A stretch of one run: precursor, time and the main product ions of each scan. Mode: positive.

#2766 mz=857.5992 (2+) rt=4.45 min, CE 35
- 173.4581=20
- 173.4672=3
- 350.4861=2
- 372.7558=2
- 406.3487=2
- 441.2982=100
- 441.3344=2

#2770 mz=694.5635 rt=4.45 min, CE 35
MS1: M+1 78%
- 157.0933=91
- 191.0866=86
- 284.7206=100
- 294.7636=87

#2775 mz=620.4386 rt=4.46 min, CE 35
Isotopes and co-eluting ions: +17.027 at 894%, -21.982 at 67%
- 89.0597=36
- 92.9320=14
- 119.9810=18
- 121.0648=19
- 130.0534=12
- 133.0859=35
- 213.1875=14
- 227.2008=19
- 233.1902=29
- 263.1058=16
- 277.2161=29
- 295.1222=15
- 429.8395=15
- 453.4491=14
- 590.0427=14
- 603.4113=30
- 620.4420=100

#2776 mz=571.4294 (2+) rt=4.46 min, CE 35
- 132.5199=12
- 133.0858=73
- 134.0893=15
- 159.4668=11
- 173.4567=100
- 173.4660=55
- 175.9437=15
- 177.1123=32
- 197.2803=14
- 202.9090=13
- 208.2348=14
- 229.4185=14
- 371.2276=24
- 373.2333=19
- 429.2625=19
- 531.1087=17
- 555.4396=29
- 668.4731=16

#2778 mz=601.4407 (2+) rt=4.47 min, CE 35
- 133.0859=19
- 134.0895=6
- 168.6825=5
- 173.4589=100
- 177.1123=6
- 192.7722=5
- 204.9844=5
- 230.4595=5
- 316.5121=6
- 417.2590=9
- 434.7353=5
- 501.8411=6
- 585.4472=8
- 615.2308=7
- 868.0541=6
- 1062.9667=6
- 1141.6654=6
- 1146.3816=6

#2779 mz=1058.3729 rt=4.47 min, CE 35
- 102.1354=40
- 103.9533=53
- 104.0149=45
- 115.9105=50
- 117.0298=49
- 121.0968=46
- 121.8555=47
- 136.9224=49
- 222.9957=78
- 286.7318=76
- 331.3584=76
- 342.9703=81
- 358.2538=88
- 469.2614=87
- 961.8391=100

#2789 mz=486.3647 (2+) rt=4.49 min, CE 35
- 133.0856=6
- 148.1526=6
- 152.0385=6
- 173.4555=12
- 173.4646=34
- 226.4083=7
- 226.5393=7
- 233.5072=6
- 282.9063=8
- 288.9223=7
- 317.9739=7
- 337.4907=7
- 350.8919=12
- 445.3269=8
- 486.3646=100
- 603.4455=7
- 751.2521=8
- 966.4634=8

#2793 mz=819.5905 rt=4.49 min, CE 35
- 89.0597=83
- 93.9510=44
- 98.0827=40
- 101.8935=55
- 101.8974=45
- 104.9033=45
- 133.0861=78
- 143.9762=70
- 172.9224=61
- 234.1240=76
- 302.9894=82
- 304.0572=76
- 368.2716=80
- 556.9329=80
- 571.1378=100
- 594.7064=84
- 594.7700=79
- 632.8399=87

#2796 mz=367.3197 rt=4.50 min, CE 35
- 61.6125=15
- 62.1501=13
- 66.1701=13
- 71.1046=13
- 85.4364=12
- 91.8090=14
- 104.7213=15
- 130.4993=14
- 147.2706=15
- 173.4556=81
- 173.4652=100
- 179.4827=14
- 240.2325=15
- 245.5695=13
- 283.6554=13
- 367.3197=92

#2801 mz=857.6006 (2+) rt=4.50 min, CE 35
- 144.4563=2
- 173.4559=11
- 173.4655=10
- 176.9794=2
- 183.9170=3
- 203.9370=2
- 225.0788=3
- 235.4705=3
- 407.7457=3
- 441.2983=100
- 521.9094=3
- 988.9607=3
- 1465.1329=3
- 1472.5654=3

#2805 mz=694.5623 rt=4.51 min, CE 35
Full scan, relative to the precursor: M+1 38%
- 85.9267=44
- 163.0525=32
- 306.9815=38
- 333.2762=40
- 374.9127=46
- 531.4049=100

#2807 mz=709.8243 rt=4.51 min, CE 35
- 89.0602=90
- 133.0868=99
- 172.9504=37
- 246.8036=44
- 291.3458=41
- 309.2280=39
- 440.2097=54
- 504.9342=43
- 515.8571=41
- 518.1158=43
- 518.3240=54
- 552.3369=52
- 608.3987=57
- 664.4639=100

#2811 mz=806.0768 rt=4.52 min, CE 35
- 87.0441=41
- 89.0597=66
- 102.8954=35
- 110.9211=39
- 117.0910=60
- 117.1258=36
- 118.9357=43
- 133.0858=100
- 138.0743=56
- 153.9555=57
- 162.8806=61
- 170.9219=52
- 241.2171=69
- 292.8562=63
- 374.1768=65
- 375.3652=63
- 389.8265=64
- 725.1481=65

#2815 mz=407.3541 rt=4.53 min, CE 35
- 94.9411=33
- 98.0278=36
- 141.0547=100
- 189.0435=37
- 407.3532=82

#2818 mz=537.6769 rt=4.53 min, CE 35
- 89.0596=100
- 105.9478=85
- 146.1936=72
- 299.1563=85
- 334.1367=75
- 381.2139=83

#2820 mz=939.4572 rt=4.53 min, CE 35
- 99.1086=46
- 102.8730=51
- 104.1147=50
- 136.8427=62
- 168.1361=72
- 182.1941=69
- 229.2437=84
- 468.1840=88
- 512.2720=85
- 647.4808=91
- 725.8392=93
- 735.7435=94
- 762.0215=93
- 811.9369=100

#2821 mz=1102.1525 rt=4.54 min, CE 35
- 109.9413=63
- 124.0370=75
- 124.1277=84
- 135.8908=62
- 183.7931=88
- 207.1038=95
- 209.1176=89
- 224.9794=83
- 282.9599=94
- 286.8032=99
- 563.6771=100
- 624.2518=97

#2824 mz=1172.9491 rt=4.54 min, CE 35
- 127.8851=67
- 200.1551=70
- 333.6996=85
- 447.3403=96
- 530.6940=86
- 556.2571=100
- 584.0943=79
- 758.6260=98
- 902.8099=92
- 937.3843=93

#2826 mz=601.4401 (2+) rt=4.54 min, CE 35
- 120.1656=5
- 133.0858=37
- 139.7014=7
- 140.1860=6
- 154.6696=7
- 170.2757=7
- 170.5078=6
- 173.4612=100
- 177.1122=26
- 178.6776=7
- 187.8528=6
- 297.2848=8
- 389.8664=9
- 416.2580=19
- 417.2568=10
- 438.1109=9
- 723.4326=8
- 847.7652=9

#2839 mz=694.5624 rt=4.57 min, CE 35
- 197.2108=78
- 207.0039=69
- 285.0357=75
- 499.6977=74
- 531.4041=100
- 631.5007=81

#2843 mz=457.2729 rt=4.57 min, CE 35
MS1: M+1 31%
- 72.0155=81
- 73.0611=96
- 119.0737=99
- 133.0853=92
- 240.0927=100
- 312.8414=98

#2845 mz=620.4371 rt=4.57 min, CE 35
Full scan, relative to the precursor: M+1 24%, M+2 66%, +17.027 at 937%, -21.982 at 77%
- 82.0141=16
- 89.0596=51
- 101.0583=16
- 133.0860=19
- 140.0943=13
- 177.1119=17
- 185.9738=15
- 220.8317=15
- 233.1904=24
- 277.2165=44
- 282.9047=26
- 462.1671=15
- 526.1790=17
- 540.9817=16
- 603.4113=49
- 620.4409=100

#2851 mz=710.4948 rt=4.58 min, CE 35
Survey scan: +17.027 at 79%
- 87.0446=68
- 89.0602=100
- 133.0865=99
- 260.7541=46
- 309.2511=45
- 389.1954=48
- 449.4860=47
- 540.0740=45
- 647.9863=46

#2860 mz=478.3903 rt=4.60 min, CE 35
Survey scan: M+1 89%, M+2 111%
- 71.0854=100
- 89.0597=45
- 149.0231=50
- 208.1469=34
- 255.8045=42
- 305.1130=37
- 386.8531=36
- 404.4605=43
- 457.8728=32
- 463.7195=36

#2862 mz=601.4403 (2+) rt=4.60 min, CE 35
- 133.0859=66
- 134.0891=24
- 173.4577=100
- 173.4669=36
- 177.1123=30
- 177.9754=17
- 198.0452=17
- 221.1373=20
- 275.3896=19
- 275.9724=16
- 278.9625=19
- 308.5836=18
- 340.1620=19
- 357.1951=18
- 378.8428=20
- 547.8887=21
- 583.0626=21
- 753.1436=21

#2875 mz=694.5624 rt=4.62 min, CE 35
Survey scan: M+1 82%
- 90.0718=81
- 95.8940=91
- 231.1427=80
- 293.9250=90
- 294.8966=94
- 319.1488=85
- 398.6806=84
- 531.4044=100
- 684.9080=91

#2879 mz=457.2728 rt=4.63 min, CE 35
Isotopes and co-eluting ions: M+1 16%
- 220.1618=96
- 222.2351=99
- 381.2502=100
- 382.0707=93
- 451.0340=89

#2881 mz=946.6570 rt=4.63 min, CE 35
- 94.9974=49
- 133.0858=100
- 134.0895=90
- 137.0960=73
- 254.3179=88
- 329.2055=98

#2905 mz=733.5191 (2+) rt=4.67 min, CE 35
- 133.0861=5
- 147.3281=3
- 147.3465=3
- 147.3568=8
- 147.3668=4
- 147.3763=4
- 152.2372=2
- 152.6602=2
- 161.8133=2
- 173.4602=22
- 184.0735=100
- 216.0226=2
- 227.3519=3
- 305.4271=3
- 488.7240=3
- 640.0525=2
- 735.5646=16
- 797.2202=3

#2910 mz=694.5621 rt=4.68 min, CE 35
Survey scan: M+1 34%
- 88.0734=54
- 139.0841=60
- 155.0099=58
- 155.8756=52
- 405.9854=58
- 491.3733=100

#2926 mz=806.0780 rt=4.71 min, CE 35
- 89.0597=98
- 94.9597=43
- 104.0674=47
- 109.9043=47
- 116.0434=73
- 128.8931=57
- 133.0861=86
- 154.8492=77
- 400.3055=85
- 414.3542=96
- 526.8224=87
- 615.9160=100

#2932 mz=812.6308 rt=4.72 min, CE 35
- 93.1309=52
- 103.8883=52
- 144.1377=79
- 485.2339=93
- 524.0994=97
- 535.4775=100

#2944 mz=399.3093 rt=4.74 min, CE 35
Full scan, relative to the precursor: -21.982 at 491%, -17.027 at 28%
- 71.0855=8
- 89.9118=5
- 101.0597=6
- 124.9692=5
- 399.3091=100

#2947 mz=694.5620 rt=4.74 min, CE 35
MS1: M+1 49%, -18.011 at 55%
- 81.0698=34
- 117.9962=25
- 182.0118=27
- 475.4309=27
- 482.8675=29
- 490.1647=25
- 491.3738=100
- 586.7063=29

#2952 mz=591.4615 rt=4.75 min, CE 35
- 78.0308=21
- 89.0598=21
- 149.9294=22
- 282.0768=24
- 347.8481=22
- 444.3729=21
- 531.3448=100
- 591.4593=39

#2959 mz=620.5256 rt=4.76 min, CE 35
- 83.0849=35
- 89.0596=100
- 126.8619=32
- 133.0857=63
- 140.1485=30
- 227.2009=46
- 277.2159=56
- 278.1415=32
- 507.5711=43
- 603.4099=85
- 609.5800=33

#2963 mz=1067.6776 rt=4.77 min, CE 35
- 120.1361=52
- 133.8975=80
- 147.8654=62
- 275.0967=73
- 311.0342=81
- 334.3876=83
- 378.1741=86
- 388.9191=89
- 741.5629=97
- 906.9418=93
- 913.9128=100

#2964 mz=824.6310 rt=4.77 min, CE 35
- 94.9605=46
- 97.9726=70
- 133.1177=55
- 134.9652=60
- 173.8759=74
- 198.9307=78
- 376.2056=93
- 487.5893=87
- 506.1898=88
- 506.9741=97
- 555.1105=87
- 615.1031=100

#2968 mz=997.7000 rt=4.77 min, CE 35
- 99.8843=2
- 102.1011=3
- 115.1352=3
- 118.9695=3
- 120.8444=3
- 127.0742=3
- 131.1372=3
- 133.0854=4
- 278.0019=4
- 286.3102=4
- 335.8912=4
- 338.0679=5
- 408.5027=5
- 997.7009=100

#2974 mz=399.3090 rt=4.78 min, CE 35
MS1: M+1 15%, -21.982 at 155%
- 82.8940=1
- 111.0442=2
- 126.9211=1
- 143.9599=1
- 157.1299=1
- 287.3355=1
- 345.6707=1
- 390.4142=1
- 399.3089=100

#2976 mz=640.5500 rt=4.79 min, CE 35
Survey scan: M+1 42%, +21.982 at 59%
- 85.1010=37
- 89.0596=100
- 133.0858=56
- 295.9735=28
- 327.8825=31
- 357.0568=37
- 374.4412=30
- 404.1187=41
- 453.1792=41
- 623.5103=39
- 637.2833=33

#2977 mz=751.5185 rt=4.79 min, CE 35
- 90.9857=1
- 101.8783=1
- 115.0467=1
- 127.1037=1
- 135.9010=1
- 153.0961=1
- 161.8721=1
- 188.0564=1
- 198.9114=1
- 221.9907=1
- 227.9111=1
- 365.3943=1
- 454.1758=1
- 564.3817=1
- 691.4523=6
- 751.5207=100

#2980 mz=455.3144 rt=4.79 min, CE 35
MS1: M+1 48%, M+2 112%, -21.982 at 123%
- 105.0800=4
- 127.8578=3
- 145.8381=4
- 249.8136=4
- 338.8698=4
- 376.7923=4
- 417.2484=5
- 455.3138=100

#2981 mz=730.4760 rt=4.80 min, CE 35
- 89.0601=8
- 103.0393=3
- 133.0865=6
- 241.2178=3
- 453.0960=3
- 730.4822=100

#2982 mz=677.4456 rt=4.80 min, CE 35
- 141.0870=6
- 176.9587=6
- 345.9565=6
- 353.2767=6
- 365.3121=6
- 366.7992=6
- 388.3080=6
- 390.7579=7
- 441.4751=7
- 462.6755=6
- 472.9409=6
- 544.1089=8
- 576.4340=6
- 576.8304=7
- 614.4907=8
- 662.2969=7
- 677.4413=100

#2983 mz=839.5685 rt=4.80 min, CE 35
- 117.8713=2
- 272.2983=3
- 360.1672=3
- 378.2470=3
- 634.3099=3
- 649.7940=4
- 839.5712=100

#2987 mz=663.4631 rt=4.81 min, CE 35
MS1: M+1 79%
- 81.0101=1
- 109.0244=1
- 184.0733=2
- 320.1028=1
- 327.0784=3
- 333.2874=1
- 383.1417=3
- 419.4880=1
- 439.2038=6
- 449.2924=1
- 495.2667=11
- 551.3273=6
- 607.3913=8
- 663.4650=100

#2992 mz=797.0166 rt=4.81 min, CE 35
- 103.9053=3
- 118.9069=3
- 122.9243=4
- 133.0857=4
- 145.0362=4
- 171.9344=4
- 185.8105=4
- 227.2007=10
- 228.1998=5
- 245.7396=5
- 440.3990=6
- 487.6568=6
- 498.5451=5
- 797.0167=100

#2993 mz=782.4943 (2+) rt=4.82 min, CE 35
- 136.7746=2
- 146.0089=3
- 150.0419=2
- 151.6791=2
- 153.6595=2
- 173.4591=48
- 183.5347=2
- 198.1169=2
- 205.9604=2
- 229.6041=3
- 241.2554=2
- 411.1818=3
- 661.3810=3
- 782.4987=100
- 1362.0234=3
- 1526.0092=23
- 1527.0173=6
- 1542.0039=14

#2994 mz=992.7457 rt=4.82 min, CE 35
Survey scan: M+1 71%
- 132.1377=75
- 134.8880=63
- 147.1153=70
- 170.1556=83
- 191.9776=80
- 242.8875=89
- 245.7391=96
- 273.1904=90
- 298.9615=90
- 641.3608=100

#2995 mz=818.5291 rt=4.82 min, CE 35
- 89.0596=4
- 145.8536=4
- 286.9597=5
- 297.1513=5
- 312.0967=4
- 445.2982=5
- 536.4307=5
- 598.0311=5
- 668.3284=5
- 685.9028=6
- 765.6924=5
- 818.5279=100

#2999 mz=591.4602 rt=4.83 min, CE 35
- 86.0634=26
- 206.2015=29
- 230.9426=26
- 268.2108=29
- 285.0118=27
- 328.2445=32
- 427.8714=27
- 488.7673=31
- 516.4492=25
- 531.3450=100
- 569.5193=26
- 591.4589=70

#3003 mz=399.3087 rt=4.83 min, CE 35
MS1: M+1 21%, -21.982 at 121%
- 85.1009=1
- 90.0724=1
- 111.0439=1
- 145.8952=1
- 200.1127=1
- 296.2948=2
- 303.8577=1
- 318.8459=1
- 360.8256=1
- 380.7377=1
- 399.3087=100

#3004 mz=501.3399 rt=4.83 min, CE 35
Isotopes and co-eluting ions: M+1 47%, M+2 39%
- 161.2061=2
- 167.8521=3
- 293.8389=3
- 319.1374=3
- 460.3666=3
- 470.1372=3
- 501.3396=100

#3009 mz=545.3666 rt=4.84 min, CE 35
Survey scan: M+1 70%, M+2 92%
- 72.0303=2
- 113.0762=2
- 143.0715=3
- 181.0077=3
- 194.7657=3
- 252.3156=2
- 299.8311=3
- 363.1658=4
- 433.8289=2
- 487.3620=6
- 513.7942=2
- 517.4833=3
- 521.4111=3
- 545.3659=100

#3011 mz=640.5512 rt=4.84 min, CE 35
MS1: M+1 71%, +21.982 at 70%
- 89.0596=100
- 133.0862=37
- 173.8830=33
- 206.8814=34
- 213.9949=29
- 214.1094=29
- 215.7521=34
- 235.0480=34
- 313.2737=71
- 314.7459=40
- 357.2034=41
- 403.0505=32
- 408.0246=41
- 581.3945=33
- 605.4786=38
- 623.5099=52

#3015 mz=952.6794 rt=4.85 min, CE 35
- 99.0693=39
- 101.1202=47
- 103.8948=45
- 105.9126=57
- 117.1463=57
- 133.0862=100
- 133.1686=59
- 142.0945=65
- 148.9196=71
- 161.1164=73
- 225.1776=81
- 244.7952=85
- 250.1756=87
- 383.1841=82

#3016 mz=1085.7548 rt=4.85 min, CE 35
- 331.8964=4
- 444.3197=5
- 491.5285=5
- 495.0915=4
- 550.0019=4
- 1085.7533=100

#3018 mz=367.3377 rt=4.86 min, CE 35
- 75.0347=67
- 110.9860=71
- 117.0909=75
- 262.1193=71
- 274.9058=77
- 344.2722=80
- 367.3351=100

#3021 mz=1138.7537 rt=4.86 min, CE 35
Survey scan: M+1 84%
- 163.1117=51
- 219.1744=90
- 224.7726=16
- 224.7854=17
- 278.2493=17
- 415.1753=22
- 521.0674=17
- 561.7655=20
- 563.2280=100
- 566.7263=18
- 619.2917=66
- 675.3533=58
- 729.2910=67
- 731.4155=92
- 785.3542=36
- 787.4752=34
- 829.0212=24
- 843.5481=21

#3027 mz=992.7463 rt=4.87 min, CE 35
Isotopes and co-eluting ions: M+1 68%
- 103.0149=52
- 139.9130=69
- 156.0072=82
- 167.8209=76
- 260.8459=86
- 302.2301=89
- 309.9117=89
- 447.8068=97
- 452.8144=94
- 507.3276=100
- 675.7350=97

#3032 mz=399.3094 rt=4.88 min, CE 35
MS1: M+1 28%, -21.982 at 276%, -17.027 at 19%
- 95.8556=3
- 95.9076=3
- 109.9122=3
- 188.9540=3
- 254.3131=3
- 266.3081=3
- 296.2942=7
- 359.7851=3
- 399.3090=100

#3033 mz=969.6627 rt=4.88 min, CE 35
- 96.1051=4
- 153.0966=5
- 165.0907=7
- 165.8235=7
- 194.1347=5
- 234.7950=7
- 236.2567=7
- 249.8190=7
- 373.0840=7
- 374.8799=7
- 402.1003=7
- 565.9586=8
- 752.7679=9
- 969.6631=100

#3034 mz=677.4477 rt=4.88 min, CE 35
- 116.9498=14
- 144.1723=15
- 150.1247=15
- 154.9988=15
- 156.9899=15
- 209.9646=16
- 279.8008=17
- 355.7089=18
- 406.2884=15
- 490.8356=16
- 614.4892=37
- 677.4433=100

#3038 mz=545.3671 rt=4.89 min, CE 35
- 146.9593=7
- 250.9208=8
- 353.7178=9
- 545.3662=100

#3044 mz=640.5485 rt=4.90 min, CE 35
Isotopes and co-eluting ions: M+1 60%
- 85.1013=46
- 89.0597=100
- 125.9128=32
- 133.0862=53
- 623.5082=42

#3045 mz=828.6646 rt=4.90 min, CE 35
- 98.0279=15
- 116.9283=20
- 136.0429=26
- 184.0734=100
- 206.7659=22
- 259.7390=27
- 327.7931=30
- 405.1538=27

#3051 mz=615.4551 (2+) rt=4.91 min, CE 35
- 113.9301=8
- 115.8082=6
- 117.0911=6
- 118.5526=8
- 128.2514=7
- 133.0860=15
- 173.4559=48
- 173.4657=46
- 195.5262=9
- 228.7039=9
- 242.2187=11
- 246.4278=11
- 335.2188=23
- 365.0674=9
- 450.7154=11
- 617.4219=14
- 617.4741=100

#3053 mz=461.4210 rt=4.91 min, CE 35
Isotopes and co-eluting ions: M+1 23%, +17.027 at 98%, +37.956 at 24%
- 71.0855=100
- 79.0584=33
- 81.9483=38
- 85.1012=73
- 106.9624=35
- 184.1894=39
- 203.1746=42
- 224.1109=44
- 261.1451=38
- 346.7954=37
- 388.3925=40

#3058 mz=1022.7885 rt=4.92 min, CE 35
- 133.9610=42
- 138.9442=47
- 168.9434=51
- 184.1365=55
- 536.6615=58
- 624.1993=77
- 884.3172=100

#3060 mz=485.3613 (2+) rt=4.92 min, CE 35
- 133.0858=2
- 134.7182=1
- 138.4223=1
- 140.1463=1
- 147.3360=2
- 147.3462=3
- 147.3558=5
- 147.3659=3
- 147.3761=2
- 173.4548=3
- 173.4642=8
- 178.9472=1
- 193.1133=1
- 334.8670=2
- 334.9156=2
- 467.3498=12
- 485.3607=100
- 949.4107=2

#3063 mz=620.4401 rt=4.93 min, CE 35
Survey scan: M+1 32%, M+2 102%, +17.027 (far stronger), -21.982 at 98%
- 89.0596=31
- 121.0649=10
- 133.0858=26
- 152.1042=9
- 165.0908=8
- 227.2005=13
- 265.1668=8
- 277.2167=22
- 393.3804=8
- 603.4106=28
- 620.4412=100

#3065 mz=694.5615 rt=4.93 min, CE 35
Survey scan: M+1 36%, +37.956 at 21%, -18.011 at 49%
- 137.9881=85
- 294.7289=100
- 295.8935=82
- 344.0719=76

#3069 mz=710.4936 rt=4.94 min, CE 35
- 89.0603=83
- 103.8866=31
- 133.0867=53
- 155.8858=28
- 168.8032=25
- 331.7857=28
- 366.9525=32
- 379.1818=35
- 591.3625=51
- 647.4291=100

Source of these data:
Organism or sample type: Homo sapiens
Instrument: Obitrap ID-X Tribrid
Study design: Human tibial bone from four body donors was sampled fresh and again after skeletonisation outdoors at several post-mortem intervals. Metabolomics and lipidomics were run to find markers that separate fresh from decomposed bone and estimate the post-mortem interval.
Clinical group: deceased body donor
Material: tibial bone
Decomposition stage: Fresh
Time: 2-10 days (fresh, pre-placement)
Method: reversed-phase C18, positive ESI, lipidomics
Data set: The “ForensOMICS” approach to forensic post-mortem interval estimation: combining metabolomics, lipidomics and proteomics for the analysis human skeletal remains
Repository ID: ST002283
